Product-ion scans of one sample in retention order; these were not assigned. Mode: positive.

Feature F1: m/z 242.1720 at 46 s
84.053[46] 86.069[27] 112.051[29] 113.009[23] 113.083[68] 141.080[100] 152.123[46] 170.085[21] 197.148[53] 225.143[86]

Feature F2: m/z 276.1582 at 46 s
84.053[28] 91.028[71] 112.051[16] 113.010[19] 120.057[100] 130.043[28] 175.067[96] 186.110[44] 231.134[44] 259.130[83]

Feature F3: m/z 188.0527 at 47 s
91.027[27] 115.030[48] 116.036[8] 117.034[20] 118.041[100] 142.043[27] 143.051[78] 144.058[22] 146.039[25] 170.040[8]

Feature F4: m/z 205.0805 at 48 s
115.030[22] 117.034[15] 118.041[100] 130.042[16] 132.058[26] 142.043[23] 143.051[46] 144.059[36] 146.039[71] 170.040[16]

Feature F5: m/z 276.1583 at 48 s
84.053[32] 91.027[77] 112.052[21] 113.010[27] 120.057[100] 130.043[20] 175.068[83] 186.110[33] 231.133[43] 259.130[82]

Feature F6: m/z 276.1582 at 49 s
84.053[39] 91.027[79] 112.051[21] 113.010[18] 120.057[100] 130.041[18] 175.068[87] 186.110[40] 231.133[38] 259.130[68]

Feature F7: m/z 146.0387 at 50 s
89.012[8] 91.027[100] 92.032[10] 115.030[30] 116.033[10] 117.033[95] 118.041[79] 127.033[7] 143.051[32] 144.058[23]

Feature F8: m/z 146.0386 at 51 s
89.011[6] 90.020[7] 91.028[100] 115.031[20] 116.032[5] 117.033[63] 118.041[44] 143.052[26] 144.058[23] 146.038[4]

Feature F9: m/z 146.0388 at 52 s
90.019[6] 91.027[100] 92.031[5] 115.031[25] 116.036[8] 117.033[79] 118.041[62] 127.032[6] 143.050[30] 144.058[22]

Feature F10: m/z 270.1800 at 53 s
86.069[9] 98.034[31] 138.106[12] 141.081[12] 166.103[18] 183.131[82] 184.134[5] 211.128[100] 212.132[11] 270.179[11]

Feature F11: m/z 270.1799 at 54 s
98.034[31] 113.082[8] 138.106[15] 141.080[15] 166.104[19] 183.131[84] 184.133[8] 211.128[100] 212.131[8] 270.179[13]

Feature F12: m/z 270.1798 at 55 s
86.069[8] 98.034[33] 113.083[9] 138.106[16] 141.080[17] 166.103[18] 183.131[93] 211.127[100] 212.131[10] 270.180[13]

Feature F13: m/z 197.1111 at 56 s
70.036[42] 98.034[100] 98.949[36] 124.089[44] 132.935[41] 150.949[28] 154.053[91] 169.114[20] 195.095[20] 197.110[29]

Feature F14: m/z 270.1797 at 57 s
98.034[31] 113.082[8] 138.105[14] 141.081[15] 166.103[15] 183.131[81] 184.134[8] 211.128[100] 212.131[10] 270.179[11]

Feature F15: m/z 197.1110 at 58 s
70.036[63] 98.034[84] 98.950[41] 124.089[35] 132.935[49] 141.116[25] 150.947[33] 154.053[100] 169.114[18] 197.111[33]

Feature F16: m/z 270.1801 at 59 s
98.034[32] 113.083[8] 138.105[13] 141.080[15] 166.103[14] 183.131[83] 184.134[9] 211.128[100] 212.131[9] 270.179[15]

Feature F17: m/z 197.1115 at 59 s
70.036[59] 98.034[100] 98.949[24] 124.089[55] 132.936[34] 150.949[42] 153.045[20] 154.052[94] 169.114[26] 197.111[25]

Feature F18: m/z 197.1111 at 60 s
70.036[47] 98.034[68] 98.949[53] 116.962[23] 124.088[42] 132.935[37] 150.949[33] 154.053[100] 169.114[25] 197.111[39]

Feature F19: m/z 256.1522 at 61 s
70.036[89] 84.053[41] 86.069[36] 127.064[83] 129.079[59] 130.064[55] 147.091[57] 183.131[46] 195.095[33] 244.151[100]

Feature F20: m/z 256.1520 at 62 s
70.036[92] 84.054[45] 98.950[31] 127.063[75] 129.079[43] 130.063[55] 147.091[66] 155.060[26] 183.131[30] 244.151[100]

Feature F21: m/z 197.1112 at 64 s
70.036[41] 98.033[41] 98.950[39] 124.089[57] 132.935[44] 141.116[25] 150.948[47] 154.054[100] 169.114[42] 197.110[38]

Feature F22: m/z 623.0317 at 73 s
331.945[13] 393.964[25] 413.971[15] 415.966[14] 455.983[21] 475.990[24] 477.986[38] 540.004[100] 558.014[35] 623.031[81]

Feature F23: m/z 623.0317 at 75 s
331.944[13] 393.963[26] 413.970[16] 415.966[15] 455.983[22] 475.990[25] 477.985[41] 540.003[100] 558.014[34] 623.031[80]

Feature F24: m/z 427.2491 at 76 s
70.036[29] 98.035[15] 183.131[25] 211.127[19] 217.103[100] 230.125[18] 314.160[58] 315.163[15] 341.146[14] 389.165[15]

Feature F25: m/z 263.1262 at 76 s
70.036[47] 91.027[28] 98.949[20] 107.023[100] 120.057[20] 130.042[32] 136.053[41] 146.039[21] 154.053[37] 197.111[18]

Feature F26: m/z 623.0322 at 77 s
331.944[12] 393.964[24] 413.971[15] 415.966[13] 455.983[20] 475.990[23] 477.986[40] 540.004[100] 558.015[33] 623.032[83]

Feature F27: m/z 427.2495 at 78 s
70.035[18] 86.069[11] 155.061[17] 183.131[24] 211.126[18] 217.102[100] 230.126[13] 314.160[58] 315.162[11] 341.144[17]

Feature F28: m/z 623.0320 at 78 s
331.944[14] 393.964[26] 413.971[17] 415.967[13] 455.983[22] 475.990[26] 477.985[39] 540.004[100] 558.015[33] 623.031[83]

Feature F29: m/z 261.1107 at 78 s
70.035[18] 91.028[29] 98.950[49] 107.024[100] 116.963[22] 119.025[19] 130.979[22] 136.053[64] 154.054[37] 155.060[28]

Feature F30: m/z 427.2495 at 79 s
70.036[45] 86.068[16] 98.034[13] 127.062[12] 183.129[31] 211.128[21] 217.101[100] 230.124[20] 314.160[81] 341.145[15]

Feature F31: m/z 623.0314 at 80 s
331.945[14] 393.963[25] 413.971[15] 415.967[14] 455.982[22] 475.989[24] 477.985[40] 540.004[100] 558.015[34] 623.031[80]

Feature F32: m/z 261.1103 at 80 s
70.036[23] 91.027[26] 98.950[42] 107.024[100] 113.047[17] 116.962[25] 119.025[17] 136.054[86] 154.053[42] 155.060[30]

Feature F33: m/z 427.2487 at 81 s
70.036[38] 86.069[18] 98.035[14] 155.061[16] 183.131[45] 211.126[25] 217.102[100] 218.106[11] 314.161[63] 315.161[25]

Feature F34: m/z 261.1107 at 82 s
70.036[19] 91.027[17] 98.949[40] 107.024[100] 113.046[18] 120.056[17] 130.980[13] 136.053[73] 154.053[39] 155.061[32]

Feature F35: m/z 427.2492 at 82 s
70.036[23] 86.034[11] 126.033[10] 155.061[13] 183.131[32] 211.128[22] 217.101[100] 218.105[14] 314.160[65] 315.167[12]

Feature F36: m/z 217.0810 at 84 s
92.993[8] 98.950[45] 116.962[23] 130.979[6] 132.938[9] 134.974[6] 143.052[12] 144.059[100] 145.064[9] 150.947[8]

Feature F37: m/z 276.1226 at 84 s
84.018[17] 84.055[13] 98.949[25] 103.028[12] 116.962[14] 117.046[10] 120.057[100] 144.061[17] 146.038[25] 188.054[56]

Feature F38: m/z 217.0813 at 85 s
98.949[41] 112.003[6] 116.962[15] 130.042[6] 132.935[9] 134.975[12] 143.052[12] 144.059[100] 145.063[6] 150.947[6]

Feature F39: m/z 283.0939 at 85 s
70.036[11] 98.949[19] 110.045[7] 112.967[18] 116.961[7] 130.979[100] 148.991[77] 167.003[41] 191.004[46] 209.015[20]

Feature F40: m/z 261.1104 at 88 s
70.036[18] 98.034[16] 98.949[14] 107.024[100] 113.047[15] 119.025[14] 120.057[13] 136.054[73] 154.053[40] 155.061[25]

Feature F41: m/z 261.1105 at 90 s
91.027[13] 98.034[15] 98.949[13] 107.024[100] 113.046[15] 119.025[12] 120.057[16] 136.054[74] 154.053[43] 155.060[24]

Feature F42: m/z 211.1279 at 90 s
70.036[47] 86.068[28] 98.033[35] 114.067[44] 138.105[82] 153.047[19] 154.053[100] 155.134[19] 183.130[42] 211.128[83]

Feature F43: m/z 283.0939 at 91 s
70.036[15] 98.949[21] 112.967[14] 116.961[6] 120.057[13] 130.979[100] 148.992[79] 167.003[38] 191.004[50] 209.016[27]

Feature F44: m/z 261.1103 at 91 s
70.036[12] 98.034[13] 107.024[100] 113.046[13] 119.025[17] 120.057[13] 136.054[71] 154.053[38] 155.061[21] 170.048[12]

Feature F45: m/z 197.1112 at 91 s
70.036[53] 72.051[12] 98.034[18] 98.949[15] 124.088[42] 150.948[12] 153.045[15] 154.053[100] 169.113[30] 197.111[28]

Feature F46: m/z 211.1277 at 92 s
70.035[70] 86.069[27] 98.034[54] 114.068[42] 138.105[98] 153.044[23] 154.053[100] 155.134[22] 183.130[44] 211.127[73]

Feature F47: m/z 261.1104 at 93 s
98.034[13] 107.024[100] 113.047[16] 119.025[12] 120.057[14] 136.054[75] 154.053[41] 155.061[21] 170.050[14] 261.109[10]

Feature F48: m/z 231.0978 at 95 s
130.042[20] 143.051[59] 144.058[15] 146.039[9] 154.045[15] 156.060[17] 157.067[11] 158.076[100] 167.054[10] 168.061[43]

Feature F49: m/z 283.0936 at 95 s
84.054[6] 98.948[14] 112.967[10] 116.962[7] 120.058[5] 130.979[100] 148.991[69] 167.004[32] 191.005[41] 209.017[23]

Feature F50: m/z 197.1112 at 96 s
70.036[44] 72.052[10] 98.034[23] 100.050[8] 124.089[40] 141.117[13] 153.045[15] 154.053[100] 169.114[25] 197.111[29]

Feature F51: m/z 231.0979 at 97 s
130.043[18] 143.052[55] 144.058[10] 146.039[8] 154.045[12] 156.060[12] 157.068[11] 158.076[100] 159.079[9] 168.061[33]

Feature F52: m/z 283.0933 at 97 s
84.054[5] 98.950[19] 100.965[5] 110.046[12] 112.967[8] 130.979[100] 148.991[75] 167.004[32] 191.005[43] 209.017[19]

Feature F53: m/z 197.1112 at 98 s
70.036[51] 72.051[12] 98.034[23] 100.050[12] 124.089[51] 141.117[13] 153.045[21] 154.053[100] 169.114[26] 197.111[33]

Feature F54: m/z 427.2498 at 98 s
70.036[30] 86.069[15] 183.131[32] 211.128[18] 217.102[100] 261.110[15] 280.085[14] 302.142[10] 314.160[71] 315.164[13]

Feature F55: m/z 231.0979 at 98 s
130.042[22] 135.001[8] 143.051[57] 144.058[17] 146.039[11] 154.045[16] 156.061[12] 157.067[9] 158.076[100] 168.061[43]

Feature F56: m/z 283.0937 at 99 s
70.036[9] 98.950[15] 112.965[12] 116.960[8] 118.979[8] 130.979[100] 148.991[86] 167.003[27] 191.005[45] 209.016[20]

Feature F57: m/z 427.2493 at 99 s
70.036[29] 86.069[13] 98.034[10] 183.131[32] 211.129[17] 217.103[100] 218.106[12] 314.160[64] 315.163[15] 335.084[10]

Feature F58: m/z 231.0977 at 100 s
124.996[8] 130.042[20] 143.051[46] 144.058[14] 146.040[8] 154.044[14] 156.061[10] 157.069[9] 158.076[100] 168.061[37]

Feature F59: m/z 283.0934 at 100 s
70.035[5] 98.949[20] 110.046[5] 112.965[8] 116.961[9] 130.979[100] 148.991[65] 167.002[29] 191.005[42] 209.017[23]

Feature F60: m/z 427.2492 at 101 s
70.036[36] 98.035[10] 126.032[10] 158.077[9] 183.131[31] 211.128[15] 217.102[100] 261.109[13] 314.159[57] 335.084[15]

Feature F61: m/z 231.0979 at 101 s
124.996[7] 130.042[16] 143.052[47] 144.056[12] 146.038[8] 154.045[9] 156.060[11] 157.068[8] 158.076[100] 168.061[32]

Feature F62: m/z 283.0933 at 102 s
98.949[18] 100.966[10] 112.967[10] 116.962[14] 130.979[100] 148.991[74] 167.004[35] 191.005[51] 197.110[8] 209.017[23]

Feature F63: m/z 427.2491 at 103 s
70.036[30] 86.068[11] 126.032[10] 158.076[13] 183.130[27] 211.127[17] 217.102[100] 218.104[13] 314.161[53] 315.164[12]

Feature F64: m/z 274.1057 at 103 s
118.042[14] 130.042[100] 131.046[10] 132.058[4] 144.059[8] 146.038[22] 158.063[8] 159.070[4] 170.040[7] 188.053[9]

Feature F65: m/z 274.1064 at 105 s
118.041[12] 120.058[6] 130.042[100] 131.046[8] 132.058[7] 144.059[4] 146.039[23] 158.064[5] 170.042[5] 188.050[5]

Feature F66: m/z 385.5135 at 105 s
129.079[12] 130.045[14] 130.979[86] 143.096[20] 148.991[66] 155.062[12] 167.003[47] 191.005[100] 209.016[50] 261.110[10]

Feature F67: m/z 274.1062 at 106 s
117.043[3] 118.042[11] 130.042[100] 131.045[10] 132.058[8] 142.044[3] 144.059[7] 146.040[19] 170.040[6] 188.052[5]

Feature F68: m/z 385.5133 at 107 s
120.057[13] 127.063[11] 130.044[10] 130.979[100] 143.095[12] 148.991[49] 167.004[21] 171.056[9] 191.005[81] 209.017[41]

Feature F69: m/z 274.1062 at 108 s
118.041[12] 130.042[100] 130.980[4] 131.046[9] 132.059[6] 144.059[10] 146.038[19] 158.064[4] 170.042[5] 188.053[5]

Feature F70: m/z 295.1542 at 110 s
84.053[7] 91.027[24] 98.950[9] 110.046[6] 119.025[26] 130.041[8] 132.936[5] 136.054[100] 137.057[6] 164.074[9]

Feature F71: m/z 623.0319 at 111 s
331.944[15] 393.963[26] 413.971[16] 415.966[14] 455.983[22] 475.990[24] 477.985[39] 540.003[100] 558.015[33] 623.032[79]

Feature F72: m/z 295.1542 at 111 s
91.027[19] 98.948[6] 107.024[5] 119.026[10] 130.041[5] 136.054[100] 137.058[10] 164.074[12] 175.068[5] 231.099[5]

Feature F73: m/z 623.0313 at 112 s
331.944[13] 393.964[24] 413.971[16] 415.966[15] 455.982[20] 475.989[24] 477.985[38] 540.003[100] 558.014[32] 623.031[81]

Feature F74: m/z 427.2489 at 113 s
70.036[33] 86.068[13] 98.034[8] 158.077[9] 183.131[30] 211.129[15] 217.102[100] 218.107[9] 314.160[67] 315.164[9]

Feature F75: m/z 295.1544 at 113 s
84.053[5] 91.028[23] 98.950[7] 110.046[8] 119.026[21] 130.980[5] 136.053[100] 137.054[6] 164.073[18] 164.965[11]

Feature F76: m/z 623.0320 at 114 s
331.944[14] 393.964[24] 413.970[16] 415.967[14] 455.984[21] 475.990[23] 477.985[42] 540.004[100] 558.015[33] 623.031[82]

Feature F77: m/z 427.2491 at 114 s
70.036[30] 86.069[18] 98.033[13] 183.131[38] 211.127[25] 216.107[11] 217.102[100] 218.104[11] 314.160[83] 343.153[13]

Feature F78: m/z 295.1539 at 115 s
70.035[7] 86.069[4] 91.028[21] 119.024[30] 120.057[4] 136.053[100] 137.056[5] 150.951[5] 164.074[15] 164.965[6]

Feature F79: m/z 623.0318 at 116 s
331.944[15] 393.964[29] 413.970[18] 415.967[15] 455.983[23] 475.989[25] 477.985[41] 540.004[100] 558.015[34] 623.031[82]

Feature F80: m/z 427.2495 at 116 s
70.036[41] 86.069[29] 126.033[14] 183.131[37] 211.128[19] 216.108[14] 217.102[100] 314.161[70] 315.166[19] 343.155[14]

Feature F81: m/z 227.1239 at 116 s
86.034[45] 122.999[29] 124.996[36] 125.048[100] 135.001[41] 136.090[43] 153.081[28] 170.049[38] 181.079[95] 227.123[64]

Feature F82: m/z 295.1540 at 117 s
91.027[25] 92.030[3] 119.025[17] 120.056[3] 136.054[100] 137.057[5] 150.948[3] 164.073[25] 164.965[4] 231.098[4]

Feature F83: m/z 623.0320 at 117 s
331.944[14] 393.964[26] 413.970[15] 415.966[14] 455.983[22] 475.990[26] 477.985[42] 540.004[100] 558.015[34] 623.031[84]

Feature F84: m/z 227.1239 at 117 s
86.032[79] 114.030[32] 114.067[48] 124.995[38] 125.047[100] 135.001[47] 136.090[58] 170.049[50] 181.078[75] 227.124[89]

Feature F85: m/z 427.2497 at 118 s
70.036[24] 86.068[13] 171.058[12] 183.130[46] 195.097[11] 211.127[19] 216.107[13] 217.102[100] 314.161[69] 343.155[12]

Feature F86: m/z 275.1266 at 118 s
98.949[11] 118.041[42] 130.044[18] 132.059[29] 143.051[12] 144.059[37] 146.039[100] 158.064[18] 170.039[22] 188.052[39]

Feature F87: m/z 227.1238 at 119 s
86.033[100] 86.069[25] 114.031[42] 114.067[48] 125.048[74] 136.090[46] 170.050[49] 181.079[45] 199.126[38] 227.123[88]

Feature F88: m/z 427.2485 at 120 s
70.036[19] 126.032[14] 183.132[27] 211.128[24] 216.108[19] 217.102[100] 218.106[14] 314.161[65] 315.168[13] 343.158[13]

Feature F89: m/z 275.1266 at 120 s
98.949[22] 116.961[11] 118.041[50] 132.059[31] 144.060[30] 146.039[100] 147.043[10] 158.064[27] 170.040[14] 188.052[35]

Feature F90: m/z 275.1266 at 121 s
98.949[15] 118.041[52] 132.058[30] 134.974[10] 143.053[14] 144.059[49] 146.039[100] 158.064[27] 170.041[16] 188.052[35]

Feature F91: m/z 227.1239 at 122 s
86.033[65] 114.031[31] 114.067[37] 123.001[27] 125.048[93] 136.090[40] 153.119[26] 170.050[40] 181.078[45] 227.123[100]

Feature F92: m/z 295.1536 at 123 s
84.054[2] 91.027[21] 118.039[3] 119.026[21] 136.053[100] 137.056[7] 164.072[3] 231.097[4]

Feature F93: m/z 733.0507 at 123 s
130.979[37] 148.992[33] 167.003[16] 377.009[58] 386.014[13] 602.022[13] 622.028[100] 623.031[20] 644.011[56] 645.017[6]

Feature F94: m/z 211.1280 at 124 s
70.036[54] 86.069[26] 98.033[31] 114.068[35] 122.999[22] 138.106[66] 154.052[100] 155.134[29] 183.130[29] 211.127[48]

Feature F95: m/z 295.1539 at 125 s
86.069[4] 91.027[25] 92.031[3] 119.025[23] 120.027[3] 136.053[100] 137.056[8] 164.074[4] 164.965[2] 231.098[3]

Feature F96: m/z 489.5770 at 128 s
70.036[30] 120.057[47] 127.064[16] 129.079[27] 147.055[40] 155.062[18] 217.117[65] 244.114[98] 245.115[62] 341.173[100]

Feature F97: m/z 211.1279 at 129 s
70.036[58] 86.068[14] 98.034[36] 114.068[26] 123.000[21] 138.106[68] 153.046[13] 154.053[100] 183.130[22] 211.127[67]

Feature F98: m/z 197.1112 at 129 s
70.036[36] 98.034[31] 98.950[37] 124.088[30] 132.935[13] 150.948[22] 153.047[25] 154.053[100] 169.113[26] 197.111[30]

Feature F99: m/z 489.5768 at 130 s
70.036[28] 120.058[54] 147.055[28] 155.061[33] 171.058[23] 189.070[23] 217.117[73] 244.115[100] 245.114[62] 341.174[93]

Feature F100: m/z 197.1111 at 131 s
70.036[46] 98.034[27] 98.949[37] 124.088[49] 132.936[22] 150.947[38] 153.046[24] 154.053[100] 169.113[26] 197.111[21]

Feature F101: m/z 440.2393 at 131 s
115.062[48] 127.063[62] 129.080[48] 155.061[100] 169.114[77] 187.089[47] 211.125[47] 227.122[48] 244.114[94] 440.244[65]

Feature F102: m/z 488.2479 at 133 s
70.037[41] 120.057[66] 127.063[34] 129.080[50] 147.055[38] 171.058[49] 217.118[30] 244.115[100] 245.115[48] 341.172[73]

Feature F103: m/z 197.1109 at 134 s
70.036[54] 72.052[24] 98.034[48] 98.950[45] 124.088[49] 132.936[44] 150.947[32] 154.053[100] 169.113[24] 197.111[29]

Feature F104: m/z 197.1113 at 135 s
70.036[62] 98.034[44] 98.949[33] 116.963[21] 124.088[55] 132.936[27] 150.948[26] 154.053[100] 169.115[27] 197.111[43]

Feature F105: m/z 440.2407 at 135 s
70.036[61] 127.063[76] 129.079[37] 143.096[41] 155.061[100] 169.114[78] 171.057[51] 187.089[84] 212.085[35] 244.115[62]

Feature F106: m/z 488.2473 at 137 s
70.036[57] 120.057[50] 127.064[35] 147.055[48] 155.061[32] 171.057[47] 217.117[46] 244.114[100] 245.115[35] 341.173[64]

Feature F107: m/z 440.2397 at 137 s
70.036[61] 127.064[97] 129.079[42] 155.061[100] 169.113[80] 171.057[52] 187.089[91] 212.087[47] 244.115[83] 440.245[76]

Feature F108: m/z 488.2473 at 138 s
70.036[70] 86.032[33] 120.057[52] 147.055[55] 155.061[35] 171.057[47] 183.130[40] 217.118[36] 244.115[100] 341.173[55]

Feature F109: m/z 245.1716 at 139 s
69.040[12] 70.036[10] 84.016[12] 84.054[9] 86.069[100] 120.057[45] 129.078[14] 153.044[8] 154.054[21] 172.092[11]

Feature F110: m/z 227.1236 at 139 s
70.036[8] 86.069[6] 125.048[52] 130.978[4] 135.000[5] 143.051[4] 153.081[12] 158.075[6] 181.079[100] 182.082[5]

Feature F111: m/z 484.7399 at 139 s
70.036[41] 120.056[45] 127.063[38] 129.079[40] 171.057[55] 217.117[72] 244.115[100] 245.114[56] 341.173[83] 342.174[38]

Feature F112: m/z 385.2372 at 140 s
70.036[17] 72.051[10] 86.069[28] 110.046[8] 116.046[71] 127.064[12] 129.079[9] 173.073[100] 174.075[9] 185.146[31]

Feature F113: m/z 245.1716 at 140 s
69.040[11] 70.036[15] 84.017[8] 84.053[10] 86.069[100] 103.029[9] 110.046[16] 120.057[46] 154.054[24] 159.070[8]

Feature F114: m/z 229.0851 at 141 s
70.036[4] 84.054[3] 125.047[43] 135.000[3] 143.051[4] 153.082[11] 158.076[5] 181.078[100] 182.081[6] 183.074[15]

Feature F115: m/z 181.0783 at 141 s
70.036[22] 80.023[8] 84.017[6] 98.033[8] 98.950[6] 125.048[97] 135.071[5] 153.082[12] 153.120[7] 181.078[100]

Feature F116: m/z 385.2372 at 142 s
70.036[16] 72.052[12] 86.069[20] 116.046[73] 117.050[7] 127.063[10] 173.073[100] 174.076[10] 185.147[26] 213.143[7]

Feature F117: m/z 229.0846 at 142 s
70.036[5] 115.029[4] 124.996[4] 125.047[50] 142.044[3] 153.082[9] 181.079[100] 182.082[6] 183.073[59] 184.076[5]

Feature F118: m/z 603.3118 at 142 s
70.036[9] 136.053[11] 147.055[14] 169.114[15] 171.057[8] 197.111[19] 244.115[100] 245.118[14] 407.185[9] 603.312[15]

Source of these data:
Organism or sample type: Bacillus sp.
MS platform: impact HD
Preparation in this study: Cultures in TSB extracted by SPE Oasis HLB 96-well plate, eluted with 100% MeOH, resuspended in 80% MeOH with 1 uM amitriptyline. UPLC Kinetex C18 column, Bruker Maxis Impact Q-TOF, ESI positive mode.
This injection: medium: TSB; material: culture extract of skin isolate; extract: SPE HLB, 100% MeOH elution; setting: human skin isolate
Title: Human Skin Microbiome Isolates
Tags: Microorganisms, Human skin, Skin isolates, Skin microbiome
